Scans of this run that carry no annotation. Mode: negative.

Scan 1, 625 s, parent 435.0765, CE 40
78.9578 10
110.9840 7
167.0104 9
267.2330 100

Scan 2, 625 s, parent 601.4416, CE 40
255.2327 100
255.2639 4
323.2201 66
533.4549 24

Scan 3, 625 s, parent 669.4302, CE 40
66.9464 3
112.9844 21
255.2326 100
302.6998 4
322.8966 3
323.2199 100
533.4559 19

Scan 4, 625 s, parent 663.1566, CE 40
63.0359 7
78.9578 10
79.0245 8
85.0377 7
112.9844 100
146.1459 8
180.9721 19
248.9603 29
255.2334 42
323.2199 46
385.1922 16
391.2101 19
459.1988 17
526.4363 9
595.4251 10

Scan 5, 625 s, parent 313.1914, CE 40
74.9894 25
75.0078 8
91.0208 83
118.8681 9
152.9947 8
183.9666 8
208.9321 8
220.1143 26
224.8593 16
252.9890 11
255.2330 40
267.2328 22
313.1924 100

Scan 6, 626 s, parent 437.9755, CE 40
78.9578 17
80.9621 4
110.9839 10
112.9880 4
167.0105 10
168.0140 4
169.0148 5
267.2329 53
268.2363 50
269.2392 100
270.2423 7

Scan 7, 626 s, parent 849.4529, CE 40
78.9579 10
110.9836 6
112.9843 5
167.0098 11
218.8320 10
218.8553 9
234.9986 3
255.2318 13
267.2328 100
267.2656 5
323.2197 15
435.2524 38
503.2380 18
713.4781 7

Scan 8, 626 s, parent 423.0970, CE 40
78.9578 9
110.9841 7
167.0104 9
255.2329 100

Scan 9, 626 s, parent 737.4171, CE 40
93.0652 6
112.9846 38
144.1478 6
194.1186 6
224.8496 10
226.0407 7
255.2327 88
323.2200 100
391.2074 12
471.3236 7
533.4514 15

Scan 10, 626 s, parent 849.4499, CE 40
78.9578 15
110.9842 7
112.9842 7
167.0098 15
217.9430 37
255.2327 13
267.2328 100
323.2210 16
435.2519 46
503.2399 25
713.4790 6

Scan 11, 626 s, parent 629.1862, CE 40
78.9579 20
102.9559 48
112.9843 22
167.0101 20
201.1139 18
267.2323 100
493.2126 42

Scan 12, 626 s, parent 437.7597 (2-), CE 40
78.9578 10
110.9839 9
167.0105 8
168.0138 4
169.0145 6
267.2329 56
268.2362 48
269.2392 100
270.2425 5

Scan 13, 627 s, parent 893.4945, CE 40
78.9578 15
110.9839 10
167.0104 10
267.2327 100
268.2353 3
435.2513 71
436.2512 3
893.4918 9

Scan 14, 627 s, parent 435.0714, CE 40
78.9578 11
110.9839 7
167.0104 9
267.2329 100

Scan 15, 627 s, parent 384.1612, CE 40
99.9246 43
112.9843 100
115.9192 13
116.9273 21
180.9717 14
218.8231 4
218.8438 9
218.8638 4
219.2126 8
248.9602 14
255.2319 16
358.1810 20
384.1610 7

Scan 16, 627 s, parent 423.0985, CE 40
78.9578 10
110.9840 7
167.0104 9
255.2329 100

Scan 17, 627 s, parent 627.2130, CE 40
78.9530 3
78.9578 10
88.8811 3
110.9840 8
112.9843 15
167.0101 15
167.2138 4
217.7569 4
224.8484 5
224.8705 5
255.2327 100
256.2373 7
294.3438 4
423.2502 52
491.2368 24

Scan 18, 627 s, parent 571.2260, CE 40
78.9577 9
110.9840 7
112.9844 5
167.0104 11
219.2118 4
267.2328 100
268.2367 4
435.2513 51
503.2386 22

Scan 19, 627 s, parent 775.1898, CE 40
78.9577 10
110.9841 7
112.9843 43
167.0108 10
180.9721 8
223.2193 5
223.2394 9
248.9593 5
267.2325 100
268.2339 5
335.2211 5
435.2517 24
503.2385 44
593.2074 7
682.7487 4
768.9698 4

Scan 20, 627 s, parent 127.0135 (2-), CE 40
68.9373 15
85.0278 19
127.0133 100
136.9388 14
180.7520 14
218.7581 14
218.8193 39
218.8420 73
218.8644 39
223.2186 21

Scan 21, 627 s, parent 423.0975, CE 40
78.9578 8
110.9839 7
167.0105 9
255.2329 100

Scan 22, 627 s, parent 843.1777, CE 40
64.9265 8
78.9578 12
104.9601 7
112.9844 84
161.9230 7
167.0108 16
180.9720 19
218.1641 83
243.8367 7
248.9609 22
267.2327 100
435.2511 23
503.2389 51
571.2316 9
593.2081 9

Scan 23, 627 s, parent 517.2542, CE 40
78.9578 8
102.9553 9
110.9843 5
117.8905 4
185.0214 4
188.0205 3
218.1255 10
218.1604 25
218.1922 5
218.2209 4
218.7610 11
267.2347 6
281.2482 100
449.2685 34
450.2665 5

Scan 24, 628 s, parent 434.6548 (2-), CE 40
78.9578 6
110.9840 6
167.0105 9
267.2329 100

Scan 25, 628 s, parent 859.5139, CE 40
78.9580 24
84.0942 8
95.9638 10
110.9844 12
112.9840 10
167.0104 14
255.2326 82
267.2332 100
356.2462 10
423.2541 73
435.2507 66

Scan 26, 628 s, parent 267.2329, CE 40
66.8066 1
267.2332 100

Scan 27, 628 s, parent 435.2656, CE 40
78.9578 8
110.9840 7
167.0105 9
267.2330 100
268.2365 4

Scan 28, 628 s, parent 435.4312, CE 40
78.9578 10
110.9840 7
167.0105 10
267.2330 100
268.2362 8

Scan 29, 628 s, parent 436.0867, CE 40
78.9578 8
110.9840 6
167.0104 10
267.2332 100
268.2362 40

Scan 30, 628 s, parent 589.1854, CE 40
100.9324 10
112.9844 100
115.9193 31
130.9429 25
180.9721 15
217.8115 9
218.7477 5
248.9601 46
316.9471 23
384.9339 3

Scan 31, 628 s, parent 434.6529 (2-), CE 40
78.9577 7
110.9840 6
167.0104 8
267.2328 100

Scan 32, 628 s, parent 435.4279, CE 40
78.9578 8
110.9840 6
167.0104 9
267.2330 100
268.2361 6

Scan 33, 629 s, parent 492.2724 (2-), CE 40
78.9578 21
110.9838 6
140.0107 4
152.9946 15
167.0103 9
196.0372 8
218.3000 5
227.2010 26
255.2325 26
256.2361 70
267.2328 46
295.2639 100
423.2534 3
424.2541 63

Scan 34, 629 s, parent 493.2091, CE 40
78.9578 29
110.9839 7
152.9945 17
167.0104 8
218.8261 4
218.8474 7
227.2010 18
228.2051 10
255.2321 10
256.2360 8
257.2393 11
267.2329 100
268.2364 16
295.2636 11
296.2674 35
325.1910 3
425.2568 18
435.2507 29
493.2112 33

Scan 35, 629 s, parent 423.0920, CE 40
78.9578 10
110.9840 8
167.0104 9
255.2330 100

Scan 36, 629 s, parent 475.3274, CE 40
78.9580 59
152.9942 89
218.7542 100
267.2352 49

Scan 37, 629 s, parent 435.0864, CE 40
78.9578 21
110.9840 15
167.0105 13
185.0208 4
267.2330 100
268.2365 94

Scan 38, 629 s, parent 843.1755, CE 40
78.9580 11
110.8582 4
112.9844 75
167.0111 15
180.9722 15
234.9236 5
248.9605 20
267.2328 100
358.6924 5
435.2524 22
503.2380 44
571.2291 10
593.2087 7
639.2092 8

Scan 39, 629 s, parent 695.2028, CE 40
78.9580 12
100.1177 5
110.9844 6
112.9843 35
167.0109 14
218.7489 13
218.8294 5
227.2013 9
255.2325 100
256.2366 8
323.2213 6
423.2521 32
491.2387 43

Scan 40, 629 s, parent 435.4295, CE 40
78.9578 8
110.9840 7
167.0106 8
267.2331 100
268.2362 5

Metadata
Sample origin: Edwardsiella tarda
Instrument: Agilent 6470A
Strain: ATCC 15947
Medium: M9 minimal medium
Material: Bacterial cells
Treatment: control (no arginine)
Time: 5 h
Sample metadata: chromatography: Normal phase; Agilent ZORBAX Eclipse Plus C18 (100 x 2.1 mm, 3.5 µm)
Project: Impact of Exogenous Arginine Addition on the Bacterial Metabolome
